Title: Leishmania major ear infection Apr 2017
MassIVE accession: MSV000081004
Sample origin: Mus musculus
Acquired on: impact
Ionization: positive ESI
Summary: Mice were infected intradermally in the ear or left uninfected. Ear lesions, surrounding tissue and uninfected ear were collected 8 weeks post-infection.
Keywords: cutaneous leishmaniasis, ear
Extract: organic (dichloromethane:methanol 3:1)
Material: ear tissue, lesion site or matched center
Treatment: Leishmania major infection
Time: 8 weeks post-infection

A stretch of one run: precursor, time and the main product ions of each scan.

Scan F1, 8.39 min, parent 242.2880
77.011 [5.6]
79.041 [5.1]
86.979 [6.6]
95.023 [9.0]
113.018 [9.0]
129.052 [6.1]
145.042 [6.8]
159.072 [5.3]
183.093 [6.8]
242.289 [100.0]

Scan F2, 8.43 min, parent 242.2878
85.107 [5.7]
107.064 [6.3]
113.025 [19.3]
119.067 [6.0]
129.054 [8.6]
147.090 [8.1]
152.044 [7.6]
157.065 [5.2]
181.087 [8.6]
242.288 [100.0]

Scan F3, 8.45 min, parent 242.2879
91.060 [6.0]
96.010 [5.7]
113.021 [23.6]
114.022 [5.5]
129.051 [22.9]
130.056 [4.6]
131.052 [3.7]
223.170 [6.2]
224.097 [4.8]
242.289 [100.0]

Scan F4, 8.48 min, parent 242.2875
79.023 [10.4]
85.106 [10.1]
93.075 [9.4]
111.044 [10.1]
111.086 [9.7]
113.021 [15.3]
129.057 [7.1]
145.051 [10.4]
147.044 [9.4]
242.288 [100.0]

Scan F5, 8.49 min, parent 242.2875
85.113 [10.0]
111.042 [11.8]
129.051 [8.3]
131.030 [4.7]
146.054 [4.5]
176.072 [3.9]
183.119 [4.9]
229.095 [2.9]
242.286 [100.0]

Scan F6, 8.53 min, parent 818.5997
81.078 [13.8]
86.104 [34.8]
93.077 [7.3]
120.975 [8.1]
125.008 [14.2]
146.987 [17.3]
184.078 [100.0]
185.080 [10.7]
759.541 [13.4]
818.599 [9.9]

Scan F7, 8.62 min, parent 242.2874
85.111 [8.9]
111.044 [17.1]
113.021 [12.8]
129.053 [15.1]
133.028 [12.8]
144.058 [13.6]
163.069 [9.7]
207.141 [11.2]
216.128 [7.8]
242.287 [100.0]

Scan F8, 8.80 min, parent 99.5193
74.946 [75.9]
79.006 [54.8]
80.004 [30.1]
88.013 [83.7]
89.010 [51.2]
92.957 [22.9]
94.007 [17.5]
97.016 [100.0]
98.014 [12.0]

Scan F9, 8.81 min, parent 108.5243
74.944 [11.4]
88.013 [51.8]
90.008 [10.6]
93.011 [10.6]
95.113 [11.0]
97.015 [82.0]
98.015 [24.7]
102.962 [10.2]
104.033 [11.8]
106.021 [100.0]

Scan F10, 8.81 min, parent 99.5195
74.947 [4.8]
79.005 [4.6]
88.012 [34.0]
92.952 [5.4]
93.962 [3.3]
94.949 [4.8]
97.017 [100.0]
98.013 [11.9]

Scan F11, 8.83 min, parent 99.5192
79.006 [22.7]
80.005 [6.9]
88.010 [30.9]
88.030 [6.2]
96.990 [5.7]
97.016 [100.0]
97.054 [4.9]
98.014 [31.1]

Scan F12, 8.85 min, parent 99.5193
74.944 [7.1]
79.023 [10.0]
87.970 [11.9]
88.011 [80.3]
89.015 [12.6]
90.066 [7.4]
92.954 [20.6]
93.960 [5.8]
97.017 [100.0]
98.009 [21.3]

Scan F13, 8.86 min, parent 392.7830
86.103 [92.5]
104.114 [100.0]
125.007 [51.4]
172.955 [65.3]
180.961 [44.3]
198.973 [50.1]
216.981 [61.6]
313.206 [42.8]
331.216 [67.4]
337.206 [41.1]

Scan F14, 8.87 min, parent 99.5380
74.945 [23.0]
79.026 [13.1]
80.008 [9.6]
86.028 [9.3]
87.982 [8.9]
88.014 [81.8]
93.015 [12.0]
96.019 [27.5]
97.017 [100.0]
98.012 [35.7]

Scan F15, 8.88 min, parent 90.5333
74.942 [6.6]
77.027 [24.2]
78.106 [8.1]
79.008 [13.3]
87.011 [25.6]
88.012 [17.5]
88.031 [100.0]
89.009 [10.9]

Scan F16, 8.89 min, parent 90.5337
74.947 [13.6]
79.031 [23.7]
85.010 [33.1]
88.014 [37.3]
88.030 [100.0]

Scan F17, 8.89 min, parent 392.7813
86.104 [96.0]
104.114 [86.8]
136.937 [55.2]
154.946 [75.5]
180.962 [52.1]
190.966 [51.9]
198.971 [100.0]
216.986 [59.7]
331.218 [99.3]
337.209 [47.9]

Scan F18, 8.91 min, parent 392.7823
86.105 [100.0]
104.113 [40.7]
125.005 [32.7]
136.938 [46.6]
172.957 [45.5]
180.963 [31.0]
190.966 [66.6]
198.974 [32.8]
216.982 [37.8]
331.218 [51.6]

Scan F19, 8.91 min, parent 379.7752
86.103 [73.6]
125.008 [74.4]
136.935 [50.0]
154.943 [48.4]
162.953 [41.5]
172.955 [41.9]
180.959 [53.7]
198.971 [92.3]
313.209 [100.0]
331.221 [70.3]

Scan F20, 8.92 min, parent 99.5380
74.945 [20.6]
79.026 [11.8]
87.012 [38.4]
88.014 [16.8]
88.029 [23.8]
89.009 [20.8]
90.957 [11.1]
96.015 [30.3]
97.017 [100.0]
98.014 [15.4]

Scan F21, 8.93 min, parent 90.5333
86.029 [34.7]
87.011 [56.0]
87.998 [17.7]
88.031 [100.0]

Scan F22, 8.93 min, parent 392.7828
86.103 [91.6]
104.114 [81.0]
154.947 [57.9]
172.956 [62.0]
190.968 [61.7]
198.972 [70.7]
216.982 [100.0]
313.206 [62.5]
331.217 [80.7]
339.221 [47.3]

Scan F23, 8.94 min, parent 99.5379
74.946 [6.0]
78.005 [5.7]
80.021 [5.2]
87.012 [56.6]
88.012 [41.5]
88.029 [11.7]
90.956 [25.0]
92.957 [9.6]
96.016 [59.2]
97.015 [100.0]

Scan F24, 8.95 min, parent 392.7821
86.104 [100.0]
104.113 [60.4]
154.946 [46.8]
172.956 [54.1]
180.961 [47.2]
190.968 [38.7]
198.974 [36.3]
216.984 [67.7]
331.216 [59.6]
339.219 [53.9]

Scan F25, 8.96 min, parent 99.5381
74.945 [9.0]
87.011 [58.7]
88.013 [28.8]
89.012 [17.0]
90.955 [28.0]
93.008 [13.5]
96.015 [48.3]
97.017 [100.0]
97.990 [6.8]
98.015 [16.2]

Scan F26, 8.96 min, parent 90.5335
76.003 [22.5]
79.026 [57.2]
84.953 [13.8]
86.031 [23.2]
87.012 [100.0]
87.045 [18.8]
88.013 [68.1]
88.030 [87.7]

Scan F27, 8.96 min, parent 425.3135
86.104 [69.5]
104.115 [39.3]
136.937 [61.0]
172.955 [44.8]
180.962 [56.3]
184.077 [28.5]
190.967 [77.0]
198.971 [95.2]
216.982 [100.0]
264.272 [49.2]

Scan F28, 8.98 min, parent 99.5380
79.025 [18.0]
86.023 [27.1]
87.012 [99.1]
88.013 [50.5]
88.031 [44.2]
90.956 [27.8]
92.957 [54.2]
96.016 [100.0]
97.017 [81.7]
98.015 [29.3]

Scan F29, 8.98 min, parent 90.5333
79.024 [9.2]
86.026 [10.0]
87.013 [100.0]
87.048 [13.5]
88.012 [12.3]
88.029 [34.2]

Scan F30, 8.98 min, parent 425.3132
86.104 [64.9]
104.112 [59.6]
125.005 [50.2]
136.937 [64.9]
154.947 [47.1]
172.957 [87.0]
180.964 [60.6]
190.967 [76.9]
198.973 [100.0]
216.983 [82.7]

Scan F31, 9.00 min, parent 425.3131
86.104 [100.0]
136.937 [83.3]
154.944 [37.9]
162.954 [39.8]
180.960 [70.2]
184.079 [49.5]
190.966 [67.2]
198.973 [91.1]
216.982 [99.2]
264.272 [52.4]

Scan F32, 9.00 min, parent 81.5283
74.981 [2.1]
76.523 [100.0]
77.025 [3.9]
79.026 [6.3]
79.522 [3.6]

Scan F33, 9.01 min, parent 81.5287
77.024 [100.0]
78.955 [35.4]
79.025 [91.2]

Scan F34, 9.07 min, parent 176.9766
74.985 [18.2]
84.966 [100.0]
95.018 [27.9]
102.978 [13.4]
133.069 [16.2]
135.946 [13.4]
150.984 [15.4]
153.958 [14.2]
170.966 [14.2]
176.978 [17.8]

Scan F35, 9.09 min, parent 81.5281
76.523 [100.0]
77.025 [5.4]
79.026 [11.6]

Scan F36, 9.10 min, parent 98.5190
75.008 [15.9]
78.012 [4.2]
87.011 [76.9]
88.012 [7.7]
88.029 [12.4]
88.962 [7.9]
90.954 [35.7]
92.954 [4.4]
95.992 [6.0]
96.017 [100.0]

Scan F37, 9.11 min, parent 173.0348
84.967 [100.0]
89.944 [27.7]
97.015 [20.1]
99.010 [55.3]
104.015 [65.9]
120.965 [22.4]
122.027 [81.4]
127.005 [20.8]
132.013 [42.8]
150.021 [54.9]

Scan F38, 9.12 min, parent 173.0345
79.005 [23.5]
81.002 [15.1]
84.966 [43.5]
99.009 [63.7]
104.014 [25.1]
108.994 [27.9]
122.025 [100.0]
132.013 [21.2]
149.021 [14.4]
150.021 [38.1]

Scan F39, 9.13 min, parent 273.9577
84.966 [28.4]
102.978 [9.6]
130.940 [9.6]
210.955 [9.2]
216.949 [9.0]
228.970 [11.3]
230.934 [15.7]
234.956 [100.0]
235.956 [11.1]
252.968 [34.3]

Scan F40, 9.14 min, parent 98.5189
75.005 [12.1]
78.006 [15.6]
84.013 [7.2]
86.014 [15.8]
87.011 [92.5]
88.011 [7.0]
90.955 [62.5]
96.016 [100.0]
96.100 [7.2]
97.018 [21.3]

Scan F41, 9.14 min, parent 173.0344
79.004 [23.4]
84.967 [30.3]
99.010 [72.7]
104.014 [24.1]
108.997 [27.0]
122.026 [100.0]
125.996 [17.9]
127.003 [21.2]
132.009 [83.7]
150.016 [69.0]

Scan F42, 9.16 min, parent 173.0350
81.001 [51.2]
84.968 [29.0]
88.022 [31.8]
97.017 [29.0]
99.010 [100.0]
107.961 [35.0]
122.024 [94.0]
127.008 [44.7]
132.010 [32.7]
150.020 [83.4]

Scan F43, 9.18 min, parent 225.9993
113.971 [35.8]
116.979 [39.2]
118.949 [61.8]
118.973 [38.2]
135.956 [28.3]
146.965 [21.2]
156.976 [21.2]
174.989 [100.0]
178.948 [26.4]
184.976 [70.3]

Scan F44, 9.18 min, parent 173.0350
81.001 [29.4]
84.967 [21.9]
97.014 [22.1]
99.009 [42.4]
108.996 [22.6]
122.025 [100.0]
127.003 [21.9]
130.972 [17.7]
132.009 [18.6]
150.020 [37.6]

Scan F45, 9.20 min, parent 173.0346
79.005 [41.6]
80.999 [17.9]
97.012 [28.9]
99.010 [51.2]
104.014 [17.1]
122.025 [100.0]
125.966 [18.8]
127.004 [60.7]
132.010 [36.4]
150.020 [65.3]

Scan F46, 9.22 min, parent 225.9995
97.977 [31.7]
116.977 [36.6]
117.984 [26.2]
120.957 [21.0]
136.959 [29.4]
153.963 [33.7]
156.980 [26.9]
163.946 [22.7]
174.990 [100.0]
184.975 [82.2]

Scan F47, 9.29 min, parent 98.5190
78.009 [8.5]
81.941 [3.8]
84.012 [4.8]
85.008 [11.3]
87.012 [66.9]
88.010 [12.2]
88.034 [3.5]
90.954 [30.0]
96.016 [100.0]
97.017 [16.6]

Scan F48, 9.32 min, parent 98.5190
77.021 [8.3]
84.010 [5.8]
87.011 [100.0]
88.032 [13.6]
90.954 [33.9]
95.018 [10.1]
96.016 [94.3]
96.093 [6.9]
96.999 [5.1]
97.015 [9.3]

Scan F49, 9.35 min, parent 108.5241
78.009 [12.0]
81.944 [6.9]
86.014 [26.7]
87.011 [85.6]
95.020 [11.2]
96.017 [100.0]
97.017 [6.5]
99.954 [9.7]
106.010 [7.3]
106.022 [7.1]

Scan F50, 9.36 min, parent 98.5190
75.006 [8.3]
78.005 [5.2]
84.006 [5.6]
87.012 [100.0]
88.028 [4.4]
90.954 [43.6]
93.014 [6.2]
95.020 [6.0]
96.017 [74.7]
97.016 [15.4]

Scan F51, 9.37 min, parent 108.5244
76.989 [5.7]
78.007 [7.3]
84.011 [8.1]
86.013 [23.6]
87.012 [100.0]
95.020 [10.4]
96.017 [62.5]
99.953 [11.2]
103.968 [5.1]
105.022 [9.4]

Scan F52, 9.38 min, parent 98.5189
78.005 [6.5]
84.010 [5.7]
86.015 [6.5]
87.012 [100.0]
87.036 [7.4]
88.010 [15.5]
90.955 [34.5]
95.018 [6.1]
96.015 [73.8]
97.019 [26.6]

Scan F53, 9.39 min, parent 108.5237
75.006 [9.8]
78.008 [17.7]
84.011 [27.0]
85.009 [10.1]
86.015 [24.3]
87.013 [92.3]
88.015 [10.8]
94.937 [10.6]
96.017 [100.0]
99.956 [14.8]

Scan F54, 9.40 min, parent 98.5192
74.945 [4.6]
75.006 [18.2]
75.995 [6.9]
78.008 [11.0]
83.005 [7.7]
87.012 [95.4]
88.031 [6.2]
90.955 [34.9]
95.016 [10.0]
96.016 [100.0]

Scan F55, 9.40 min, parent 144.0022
79.006 [35.4]
81.000 [14.6]
84.968 [100.0]
97.012 [12.8]
99.009 [34.0]
104.017 [23.3]
117.022 [15.6]
119.953 [13.2]
121.970 [28.8]
122.025 [49.3]

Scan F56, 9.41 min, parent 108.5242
78.008 [8.2]
86.014 [8.5]
86.939 [7.9]
87.012 [100.0]
90.955 [14.0]
95.020 [7.1]
96.000 [7.9]
96.016 [59.8]
97.018 [9.0]
104.001 [14.3]

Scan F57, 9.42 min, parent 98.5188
78.008 [5.4]
84.011 [9.8]
86.014 [4.7]
87.012 [100.0]
88.013 [8.9]
89.008 [5.3]
90.956 [18.9]
94.953 [5.9]
96.017 [97.0]
97.011 [4.7]

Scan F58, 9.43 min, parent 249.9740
168.923 [20.6]
184.971 [13.2]
185.931 [34.2]
186.941 [26.5]
199.933 [13.9]
203.942 [100.0]
204.948 [23.0]
205.930 [14.6]
209.956 [13.2]
226.959 [41.5]

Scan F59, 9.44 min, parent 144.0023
80.999 [22.2]
84.968 [100.0]
97.016 [21.7]
99.009 [18.8]
102.975 [43.5]
120.031 [28.5]
120.987 [21.3]
121.971 [42.5]
122.026 [58.4]
131.968 [21.7]

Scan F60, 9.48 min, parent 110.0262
78.008 [11.8]
87.012 [100.0]
90.955 [5.9]
95.019 [4.5]
96.017 [78.2]
97.016 [12.3]
99.956 [7.8]
105.021 [8.0]
106.022 [7.0]
107.020 [4.2]

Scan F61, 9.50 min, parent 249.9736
167.922 [32.7]
174.992 [29.1]
179.019 [13.9]
184.976 [13.1]
185.931 [15.2]
186.934 [13.6]
200.953 [15.2]
203.942 [100.0]
204.951 [16.5]
234.955 [16.7]

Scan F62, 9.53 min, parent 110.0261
78.007 [9.3]
84.012 [3.9]
86.013 [5.1]
87.011 [100.0]
90.954 [4.8]
96.016 [92.7]
97.017 [8.8]
99.956 [11.2]
105.025 [10.7]
106.021 [8.3]

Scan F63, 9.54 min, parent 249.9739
120.986 [10.9]
167.921 [30.0]
168.931 [22.7]
184.971 [26.7]
185.929 [17.9]
186.939 [25.5]
200.949 [11.2]
203.942 [100.0]
205.935 [17.3]
234.950 [15.1]

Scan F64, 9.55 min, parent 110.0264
78.008 [12.5]
83.003 [3.5]
86.013 [5.7]
87.012 [100.0]
90.954 [5.7]
96.016 [77.9]
97.018 [6.9]
99.955 [8.2]
105.021 [7.2]
106.022 [4.4]

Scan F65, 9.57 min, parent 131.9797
79.008 [15.2]
86.103 [100.0]
90.955 [41.9]
98.012 [14.7]
99.010 [47.9]
108.968 [14.7]
108.992 [21.2]
121.973 [17.5]
127.001 [22.6]
131.980 [16.6]

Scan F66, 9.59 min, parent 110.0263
78.006 [5.3]
86.015 [2.5]
87.012 [100.0]
90.955 [7.5]
95.019 [7.9]
96.016 [89.2]
97.015 [5.4]
99.954 [9.3]
104.000 [5.1]
105.022 [17.5]

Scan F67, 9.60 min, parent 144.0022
79.005 [38.9]
84.968 [100.0]
90.955 [10.9]
97.016 [9.5]
99.010 [19.4]
102.976 [15.9]
104.016 [11.4]
121.972 [31.8]
122.023 [24.4]
131.967 [13.5]

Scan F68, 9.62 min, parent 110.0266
78.007 [5.8]
86.016 [3.4]
87.011 [100.0]
88.014 [2.4]
90.954 [6.6]
95.020 [3.9]
96.016 [92.3]
97.018 [7.4]
99.957 [6.1]
105.022 [6.4]

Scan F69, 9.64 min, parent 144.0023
80.996 [13.3]
84.967 [100.0]
97.013 [67.7]
99.009 [24.3]
102.976 [28.3]
116.010 [19.7]
118.997 [12.7]
121.971 [81.3]
122.027 [30.0]
133.982 [27.0]

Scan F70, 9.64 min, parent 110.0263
78.006 [7.0]
86.014 [2.7]
87.012 [81.4]
90.953 [5.9]
95.019 [3.0]
96.016 [100.0]
97.016 [4.5]
99.955 [8.0]
105.021 [12.2]
106.021 [4.4]

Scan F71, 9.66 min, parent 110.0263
78.006 [7.1]
86.014 [4.0]
87.011 [100.0]
88.014 [4.5]
90.955 [13.5]
96.016 [65.5]
97.017 [6.2]
99.953 [5.6]
105.021 [9.2]
106.020 [5.9]

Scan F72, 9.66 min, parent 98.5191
79.006 [5.9]
87.011 [81.4]
88.012 [5.7]
88.951 [3.1]
90.954 [27.2]
91.042 [8.8]
95.937 [2.7]
96.016 [100.0]
96.066 [6.3]
97.018 [10.0]

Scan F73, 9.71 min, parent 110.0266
78.006 [3.5]
86.015 [4.6]
87.011 [100.0]
90.956 [5.8]
95.016 [4.6]
96.017 [76.3]
97.016 [3.7]
99.955 [7.7]
104.004 [3.2]
105.023 [5.2]

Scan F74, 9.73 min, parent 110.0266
78.005 [6.4]
87.011 [100.0]
88.959 [3.1]
90.955 [6.1]
95.019 [4.7]
96.016 [72.1]
97.017 [7.4]
98.014 [3.4]
99.954 [4.9]
105.022 [10.4]

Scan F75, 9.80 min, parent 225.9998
90.956 [38.3]
116.979 [34.9]
117.986 [17.6]
118.949 [47.6]
131.987 [17.4]
136.956 [17.3]
156.982 [21.0]
158.994 [17.4]
174.991 [100.0]
184.972 [30.9]

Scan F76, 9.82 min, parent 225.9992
113.970 [18.6]
114.975 [28.1]
116.978 [35.3]
117.988 [16.2]
118.947 [21.5]
136.959 [18.4]
156.983 [23.0]
163.948 [20.6]
174.989 [100.0]
184.973 [36.8]

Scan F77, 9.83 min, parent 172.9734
81.001 [27.2]
84.967 [100.0]
90.911 [14.2]
90.953 [31.8]
102.978 [21.3]
117.953 [14.6]
122.025 [43.1]
125.972 [27.6]
130.969 [22.6]
132.007 [28.4]

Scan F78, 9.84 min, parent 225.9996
90.955 [19.6]
113.969 [16.7]
118.945 [20.3]
136.959 [22.5]
138.969 [16.5]
156.979 [30.5]
158.997 [20.0]
166.966 [18.1]
174.991 [100.0]
184.973 [57.3]

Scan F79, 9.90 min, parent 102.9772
74.943 [7.0]
77.108 [4.8]
82.966 [7.0]
88.031 [100.0]
88.882 [18.1]
94.978 [7.0]
97.038 [8.5]
98.034 [12.2]

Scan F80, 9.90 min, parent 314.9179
84.966 [100.0]
164.919 [14.1]
174.903 [18.8]
248.901 [23.5]
263.910 [50.1]
264.924 [14.7]
266.911 [15.2]
273.894 [27.3]
291.901 [27.6]
294.920 [27.0]

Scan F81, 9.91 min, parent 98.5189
84.008 [6.4]
86.015 [5.7]
87.011 [100.0]
88.032 [6.0]
89.014 [11.5]
89.997 [3.8]
90.957 [9.7]
91.953 [4.6]
96.018 [59.2]
97.015 [6.6]

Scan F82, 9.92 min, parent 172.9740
84.967 [100.0]
90.952 [15.5]
97.015 [15.5]
99.011 [25.9]
102.978 [21.0]
122.024 [61.5]
127.003 [17.8]
130.969 [17.2]
142.990 [19.1]
156.968 [16.5]

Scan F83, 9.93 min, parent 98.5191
78.007 [21.5]
83.057 [4.0]
85.012 [7.0]
86.016 [11.3]
87.012 [100.0]
87.078 [8.1]
88.028 [14.7]
90.954 [33.2]
95.988 [8.1]
96.015 [62.0]

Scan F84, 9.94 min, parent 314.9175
84.967 [100.0]
102.977 [37.1]
174.906 [36.0]
192.910 [27.6]
263.906 [57.0]
273.895 [38.2]
276.911 [27.6]
281.916 [31.6]
291.902 [33.4]
294.921 [32.3]

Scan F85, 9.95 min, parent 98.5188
77.954 [7.3]
78.006 [5.6]
84.011 [16.3]
86.016 [10.6]
87.011 [91.5]
90.956 [18.2]
92.959 [8.1]
96.017 [100.0]
96.114 [7.5]
97.016 [5.8]

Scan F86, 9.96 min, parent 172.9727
84.967 [100.0]
88.021 [9.9]
102.978 [32.8]
118.992 [9.9]
122.024 [15.3]
145.087 [8.1]
150.006 [8.1]
150.035 [8.4]
152.965 [8.4]
154.957 [8.9]

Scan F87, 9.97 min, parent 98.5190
83.057 [9.1]
84.010 [17.4]
87.011 [92.0]
88.008 [8.0]
88.032 [22.9]
90.956 [15.7]
91.957 [9.1]
92.953 [7.2]
95.016 [12.7]
96.016 [100.0]

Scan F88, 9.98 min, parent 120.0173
78.952 [7.5]
78.993 [52.3]
79.005 [39.8]
90.955 [9.5]
97.002 [100.0]
97.959 [7.9]
98.996 [7.5]
103.059 [8.3]
115.010 [37.4]
117.049 [12.0]

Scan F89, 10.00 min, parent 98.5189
76.010 [12.1]
85.993 [26.5]
87.010 [100.0]
88.032 [26.9]
90.955 [71.7]
91.964 [7.6]
95.019 [10.8]
95.030 [13.0]
96.015 [70.4]
97.014 [10.3]

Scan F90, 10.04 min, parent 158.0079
79.003 [49.0]
90.955 [50.2]
97.015 [86.7]
106.998 [34.5]
113.969 [31.2]
116.981 [25.9]
125.008 [49.8]
131.978 [31.2]
136.957 [27.3]
142.990 [100.0]

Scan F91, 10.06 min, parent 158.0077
90.955 [54.1]
97.015 [100.0]
100.950 [24.6]
104.003 [31.7]
106.999 [60.2]
107.953 [23.0]
125.007 [35.0]
133.985 [71.8]
142.990 [88.3]
143.988 [26.9]

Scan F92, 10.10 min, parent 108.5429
86.014 [30.4]
87.012 [48.8]
90.955 [6.5]
94.997 [8.2]
96.017 [100.0]
96.995 [8.5]
97.015 [10.2]
104.005 [17.1]
105.022 [9.9]
106.963 [11.9]

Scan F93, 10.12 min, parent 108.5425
78.007 [18.2]
86.016 [12.4]
87.012 [100.0]
90.955 [12.8]
96.017 [28.8]
99.953 [24.1]
104.001 [11.7]

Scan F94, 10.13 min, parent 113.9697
87.051 [4.2]
90.954 [100.0]
100.924 [4.4]
100.951 [26.8]
108.965 [15.6]
110.962 [3.1]

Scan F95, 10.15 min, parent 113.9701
90.954 [100.0]
91.956 [8.4]
96.050 [5.0]
100.949 [10.6]
100.998 [7.0]
108.966 [33.0]
113.972 [12.0]

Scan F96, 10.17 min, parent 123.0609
78.042 [45.1]
80.057 [89.8]
80.999 [15.1]
88.030 [34.0]
95.056 [16.0]
96.053 [26.2]
97.034 [28.1]
99.956 [36.9]
108.966 [16.0]
123.062 [100.0]

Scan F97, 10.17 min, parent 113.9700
75.953 [3.6]
89.956 [3.3]
90.954 [100.0]
91.958 [3.6]
100.949 [21.0]
108.965 [11.5]
110.957 [3.6]
113.972 [9.1]

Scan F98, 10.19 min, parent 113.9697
74.945 [6.6]
89.959 [9.4]
90.954 [100.0]
92.955 [6.9]
97.001 [8.8]
97.996 [6.6]
100.949 [30.2]
108.963 [28.0]
113.971 [13.8]

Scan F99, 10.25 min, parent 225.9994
97.972 [16.3]
116.979 [26.8]
131.981 [23.7]
138.969 [25.9]
141.965 [21.2]
156.980 [27.7]
174.990 [100.0]
184.975 [99.4]
186.962 [19.7]
203.944 [31.1]

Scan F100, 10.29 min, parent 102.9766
79.026 [74.1]
81.002 [39.5]
84.967 [75.3]
86.030 [42.0]
88.028 [100.0]
89.031 [42.0]
97.004 [28.4]
97.033 [33.3]
